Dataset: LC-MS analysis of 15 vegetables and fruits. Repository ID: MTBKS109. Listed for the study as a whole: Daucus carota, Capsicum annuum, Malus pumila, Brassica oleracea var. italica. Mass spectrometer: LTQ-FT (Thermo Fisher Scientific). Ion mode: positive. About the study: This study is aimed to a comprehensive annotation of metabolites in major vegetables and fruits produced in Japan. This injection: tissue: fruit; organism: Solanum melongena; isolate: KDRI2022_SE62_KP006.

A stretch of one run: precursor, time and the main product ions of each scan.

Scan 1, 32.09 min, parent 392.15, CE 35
245.01;100%, 263.09;18%, 317.13;5%

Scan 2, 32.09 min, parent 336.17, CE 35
151.99;3%, 174.06;4%, 264.16;7%, 282.16;19%, 299.53;3%, 300.24;19%, 318.08;100%, 327.10;4%

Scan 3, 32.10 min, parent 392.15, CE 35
154.89;4%, 161.98;4%, 229.95;5%, 247.14;13%, 248.09;24%, 265.02;100%, 319.17;9%, 376.16;4%

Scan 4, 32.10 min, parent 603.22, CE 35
295.03;10%, 297.10;7%, 323.14;4%, 394.09;23%, 411.23;100%, 557.21;5%, 585.26;21%, 586.21;10%, 594.42;4%

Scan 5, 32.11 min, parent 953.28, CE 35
569.18;17%, 743.19;19%, 761.18;100%, 935.24;8%

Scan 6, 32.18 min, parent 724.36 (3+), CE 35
235.15;7%, 431.23;22%, 450.27;5%, 532.30;7%, 634.14;44%, 657.86;10%, 669.80;3%, 712.56;34%, 752.40;6%, 811.39;11%, 812.00;5%, 817.07;10%, 852.39;20%, 853.03;19%, 861.50;4%, 862.11;64%, 950.78;33%, 960.15;100%, 985.98;4%, 994.36;4%, 1003.62;30%, 1036.08;3%

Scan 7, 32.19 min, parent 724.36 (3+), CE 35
235.04;9%, 431.27;18%, 450.17;6%, 521.23;3%, 532.26;6%, 634.11;34%, 657.70;6%, 669.38;5%, 706.47;4%, 712.37;34%, 752.38;8%, 775.91;3%, 811.40;17%, 816.85;8%, 852.54;33%, 861.93;72%, 950.64;26%, 960.06;100%, 985.97;6%, 1003.53;28%

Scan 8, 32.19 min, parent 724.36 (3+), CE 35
235.11;13%, 431.21;31%, 450.23;7%, 521.21;3%, 532.26;7%, 634.19;65%, 657.92;8%, 669.55;4%, 706.43;4%, 712.63;58%, 735.56;3%, 752.58;9%, 776.18;5%, 811.59;21%, 817.13;12%, 852.67;52%, 853.58;10%, 861.88;63%, 862.49;47%, 871.07;3%, 902.18;4%, 950.45;12%, 951.11;30%, 959.96;100%, 960.59;70%, 986.62;4%, 994.74;5%, 1003.70;41%, 1004.57;5%, 1036.07;3%

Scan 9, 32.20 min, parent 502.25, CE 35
470.26;100%

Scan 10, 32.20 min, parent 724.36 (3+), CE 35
234.99;8%, 431.18;22%, 432.29;3%, 450.15;6%, 532.33;5%, 634.32;43%, 658.03;5%, 669.46;4%, 712.69;44%, 752.31;4%, 753.00;4%, 811.62;17%, 816.95;7%, 817.87;7%, 852.46;13%, 853.14;28%, 862.15;90%, 863.15;11%, 950.82;21%, 951.56;9%, 960.28;100%, 961.08;18%, 969.28;4%, 986.30;5%, 994.61;3%, 1003.91;30%

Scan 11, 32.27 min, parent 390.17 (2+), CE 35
129.96;4%, 265.55;4%, 317.10;10%, 325.70;100%, 352.80;28%, 381.57;5%, 504.25;13%, 650.29;3%

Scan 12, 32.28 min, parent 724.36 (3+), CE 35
235.06;8%, 431.14;19%, 450.12;7%, 532.33;4%, 634.10;44%, 640.40;4%, 657.89;9%, 669.54;6%, 706.59;4%, 712.45;41%, 752.81;6%, 811.55;12%, 816.97;7%, 818.17;4%, 833.38;3%, 852.64;38%, 862.06;72%, 902.09;3%, 950.74;28%, 951.52;3%, 960.12;100%, 985.92;3%, 986.61;4%, 994.46;3%, 1003.62;23%, 1036.20;3%
